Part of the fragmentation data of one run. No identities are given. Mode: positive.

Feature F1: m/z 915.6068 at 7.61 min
915.6060 (100)
645.3480 (7)
673.3750 (3)
646.3462 (2)
299.2483 (1)
674.3810 (1)
647.3492 (1)
327.2779 (1)

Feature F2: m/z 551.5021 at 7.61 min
551.5012 (100)
95.0561 (25)
109.0735 (24)
229.1363 (15)
123.0888 (14)
83.0533 (13)
97.0730 (13)
299.0500 (11)
85.0710 (10)
549.3330 (9)
137.1103 (9)
549.2856 (8)

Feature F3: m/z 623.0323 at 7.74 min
540.0043 (100)
623.0315 (88)
477.9850 (40)
558.0160 (28)
393.9646 (24)
475.9889 (21)
455.9825 (19)
415.9669 (14)
413.9695 (12)
331.9442 (10)
541.0042 (9)
289.9313 (8)
457.9790 (8)
351.9511 (8)
353.9482 (6)
290.9154 (5)
329.9479 (5)
395.9602 (5)
125.9662 (4)
333.9403 (4)
287.9355 (4)

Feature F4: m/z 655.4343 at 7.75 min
655.4348 (100)
460.2911 (94)
445.2658 (33)
461.2928 (31)
311.2838 (12)
283.2527 (10)
446.2701 (8)
297.2661 (4)
228.1315 (4)
653.3450 (4)
462.2930 (4)
80.9150 (4)
244.1135 (4)
255.1202 (3)
653.4929 (3)

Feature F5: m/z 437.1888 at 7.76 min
437.1872 (100)
184.8674 (7)
267.0963 (5)
435.1952 (5)

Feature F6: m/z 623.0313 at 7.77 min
623.0300 (100)
540.0045 (95)
477.9863 (34)
558.0146 (28)
475.9887 (22)
393.9635 (22)
455.9843 (16)
413.9711 (15)
415.9658 (14)
331.9439 (12)
541.0065 (10)
351.9508 (8)
289.9307 (6)
457.9763 (6)
353.9481 (5)
333.9392 (5)
373.9568 (4)
395.9606 (4)
291.9271 (4)
352.9359 (4)

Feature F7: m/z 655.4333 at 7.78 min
655.4348 (100)
460.2906 (93)
461.2941 (41)
445.2663 (31)
283.2531 (15)
311.2838 (8)
446.2723 (7)
443.2878 (5)
462.2997 (5)
228.1349 (4)
398.3570 (4)
297.2659 (4)
255.1219 (3)
360.1962 (3)
284.2523 (3)
123.0161 (3)
269.2349 (3)

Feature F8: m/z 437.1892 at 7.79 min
437.1884 (100)
183.1357 (6)
267.1028 (6)
229.1363 (5)
435.2068 (4)

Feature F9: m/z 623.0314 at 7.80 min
540.0035 (100)
623.0317 (98)
477.9844 (42)
558.0156 (33)
393.9644 (25)
475.9904 (23)
455.9827 (21)
413.9713 (16)
415.9677 (15)
331.9440 (13)
541.0064 (10)
351.9508 (8)
289.9320 (8)
457.9773 (7)
353.9448 (6)
269.9250 (6)
290.9151 (5)
373.9583 (5)
333.9391 (5)
287.9368 (5)
291.9266 (4)
329.9499 (4)

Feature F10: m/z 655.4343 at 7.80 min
655.4354 (100)
460.2899 (95)
445.2657 (31)
461.2937 (25)
311.2842 (16)
446.2669 (15)
283.2498 (13)
297.2685 (6)
462.2975 (5)
443.2879 (4)
284.2529 (4)
478.2968 (4)
463.2952 (4)
209.0556 (4)
447.2648 (4)
255.2174 (3)
653.2805 (3)
370.3276 (3)
559.4730 (3)
653.5461 (3)
216.9140 (3)
269.2325 (3)

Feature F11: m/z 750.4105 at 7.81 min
709.3827 (100)
711.3823 (50)
710.3862 (42)
712.3871 (20)
509.4551 (14)
198.9554 (6)
510.4536 (4)
693.3497 (4)
713.3950 (3)

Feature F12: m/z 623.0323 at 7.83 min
540.0047 (100)
623.0324 (94)
477.9857 (42)
558.0142 (35)
393.9630 (24)
475.9899 (23)
455.9814 (21)
415.9648 (14)
413.9730 (13)
331.9448 (12)
541.0070 (9)
289.9326 (8)
457.9814 (6)
333.9401 (6)
351.9524 (6)
287.9350 (5)
478.9825 (5)
274.9196 (5)
291.9260 (5)
373.9561 (5)
353.9479 (4)

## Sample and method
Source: Bacillus sp.
MS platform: impact HD
Study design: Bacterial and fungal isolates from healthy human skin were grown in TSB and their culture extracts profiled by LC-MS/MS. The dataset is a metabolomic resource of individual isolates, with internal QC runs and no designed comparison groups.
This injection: material: culture extract of skin isolate; setting: human skin isolate; extract: SPE HLB, 100% MeOH elution; medium: TSB
Title: Human Skin Microbiome Isolates
